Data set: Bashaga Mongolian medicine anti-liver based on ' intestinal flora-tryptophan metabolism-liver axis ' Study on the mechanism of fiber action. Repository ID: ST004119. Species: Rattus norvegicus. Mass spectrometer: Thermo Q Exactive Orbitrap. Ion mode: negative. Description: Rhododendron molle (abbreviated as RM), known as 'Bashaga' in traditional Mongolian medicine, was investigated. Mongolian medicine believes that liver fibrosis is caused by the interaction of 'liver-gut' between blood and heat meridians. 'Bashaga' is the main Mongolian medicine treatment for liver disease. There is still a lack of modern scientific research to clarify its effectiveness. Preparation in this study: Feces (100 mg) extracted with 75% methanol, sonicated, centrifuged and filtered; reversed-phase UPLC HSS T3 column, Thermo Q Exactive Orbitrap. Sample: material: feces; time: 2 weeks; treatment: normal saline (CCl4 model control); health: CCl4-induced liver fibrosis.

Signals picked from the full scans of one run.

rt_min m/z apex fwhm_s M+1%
11.00 291.875 4.8e4 15 -
11.00 571.879 3.5e4 32 -
11.00 282.847 3.4e4 23 -
11.00 450.853 3.3e4 30 -
11.00 365.952 2.2e4 34 -
11.00 563.797 2.2e4 11 -
11.00 596.756 1.8e4 13 -
11.03 368.317 2.4e5 6 -
11.03 350.928 1.6e5 51 -
11.03 223.840 8.9e4 41 -
11.03 279.009 8.7e4 68 -
11.03 269.212 8.5e4 6 -
11.03 357.890 8.3e4 41 -
11.03 483.242 8.1e4 13 -
11.03 289.902 7.5e4 17 -
11.03 363.221 4.8e4 15 -
11.03 344.842 2.5e4 43 -
11.03 588.871 2.2e4 21 -
11.07 118.898 1.9e5 11 -
11.07 490.151 1.5e5 17 41
11.07 202.906 1.2e5 64 -
11.07 627.208 1.2e5 6 -
11.07 120.895 1.0e5 15 -
11.07 121.943 9.6e4 53 -
11.07 130.040 7.3e4 8 -
11.07 146.959 6.2e4 17 -
11.07 301.033 5.8e4 8 -
11.07 159.985 3.0e4 25 -
11.07 222.001 3.0e4 28 -
11.07 208.977 2.7e4 13 -
11.07 142.040 2.6e4 30 -
11.07 341.824 2.0e4 25 -
11.10 150.888 2.7e5 11 -
11.10 363.987 1.1e5 26 -
11.10 152.885 9.5e4 11 -
11.10 438.931 6.0e4 15 -
11.10 157.970 4.9e4 30 -
11.10 426.801 4.8e4 34 -
11.10 206.950 2.2e4 30 -
11.10 251.092 1.8e4 23 -
11.10 129.935 1.5e4 17 -
11.14 222.840 3.6e5 47 -
11.14 429.820 3.0e4 28 -
11.14 302.807 3.0e4 36 -
11.14 332.932 2.6e4 28 -
11.17 314.835 6.4e4 51 -
11.17 578.745 4.0e4 28 -
11.21 115.915 2.3e5 15 -
11.21 431.189 1.9e5 9 -
11.21 295.228 1.3e5 11 -
11.21 134.888 1.1e5 19 -
11.21 499.310 8.5e4 13 -
11.21 404.925 7.2e4 17 -
11.21 376.853 6.2e4 34 -
11.21 158.938 5.2e4 30 -
11.21 202.928 4.5e4 15 -
11.21 293.176 3.0e4 23 -
11.21 354.871 2.5e4 34 -
11.21 117.018 2.5e4 17 -
11.24 523.071 2.5e5 9 -
11.24 525.325 7.5e4 17 -
11.24 100.925 6.3e4 9 -
11.24 134.921 4.7e4 30 -
11.24 117.931 2.6e4 39 -
11.28 106.040 3.7e5 11 -
11.28 394.332 2.0e5 13 -
11.28 286.884 1.5e5 73 -
11.28 116.024 1.1e5 47 -
11.28 297.965 8.7e4 38 -
11.28 199.911 6.4e4 60 -
11.28 544.834 5.8e4 13 -
11.28 629.811 5.3e4 37 -
11.28 280.975 5.1e4 30 -
11.28 442.867 5.0e4 28 -
11.28 254.794 2.1e4 13 -
11.31 313.836 2.5e5 64 -
11.31 197.807 2.2e5 15 -
11.31 218.824 1.9e5 28 -
11.31 195.810 1.8e5 15 -
11.31 199.804 1.1e5 26 -
11.31 408.791 1.1e5 26 -
11.31 310.842 1.1e5 66 -
11.31 219.872 7.9e4 24 -
11.31 711.770 4.3e4 11 -
11.31 324.813 4.3e4 28 -
11.31 376.877 4.2e4 25 -
11.35 235.820 3.7e5 32 -
11.35 153.867 2.6e5 23 -
11.35 232.825 1.6e5 13 -
11.35 155.865 1.5e5 30 -
11.35 237.817 1.1e5 34 -
11.35 451.379 8.4e4 15 -
11.35 479.284 8.2e4 15 -
11.35 245.002 8.2e4 24 -
11.35 672.451 7.7e4 9 -
11.35 224.826 7.6e4 26 -
11.35 180.840 7.2e4 11 -
11.35 220.822 7.0e4 13 -
11.35 464.292 7.0e4 52 -
11.35 478.821 5.4e4 49 -
